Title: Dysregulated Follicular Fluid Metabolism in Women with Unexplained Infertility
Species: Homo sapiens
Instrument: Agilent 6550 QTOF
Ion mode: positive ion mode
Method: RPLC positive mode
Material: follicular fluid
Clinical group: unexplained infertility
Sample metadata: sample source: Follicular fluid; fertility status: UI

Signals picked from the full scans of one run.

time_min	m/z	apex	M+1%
2.26	147.0445	1.2e3	-
2.26	345.2015	1.1e3	-
2.26	222.1119	8.4e2	-
2.26	169.1210	7.3e2	-
2.26	202.1172	6.9e2	-
2.26	213.1109	6.0e2	-
2.26	176.0716	5.6e2	-
2.26	147.1154	5.2e2	-
2.26	182.1160	4.8e2	-
2.26	198.0929	3.5e2	-
2.26	191.9962	3.4e2	-
2.26	392.2843	3.4e2	-
2.26	364.7215	3.3e2	-
2.30	245.0985	1.4e3	-
2.30	157.0821	1.1e3	-
2.30	115.0723	7.7e2	-
2.30	209.1528	5.9e2	-
2.30	150.0753	5.6e2	-
2.30	175.1446	5.5e2	-
2.30	159.0895	5.3e2	-
2.30	100.0381	4.6e2	-
2.30	201.1249	3.8e2	-
2.30	271.1130	3.8e2	-
2.30	281.0907	3.7e2	-
2.30	237.1089	3.5e2	-
2.30	211.0579	3.5e2	-
2.30	127.1116	2.8e2	-
2.34	283.2613	1.0e3	-
2.34	196.0948	8.4e2	-
2.34	214.9711	4.5e2	-
2.34	318.1892	4.4e2	-
2.34	213.0706	4.4e2	-
2.34	191.9394	3.8e2	-
2.34	202.0462	3.4e2	-
2.36	111.0799	4.3e3	16
2.36	192.1580	8.0e2	-
2.36	185.1257	8.0e2	-
2.36	197.0787	6.8e2	-
2.36	227.1306	6.6e2	-
2.36	148.0946	6.3e2	-
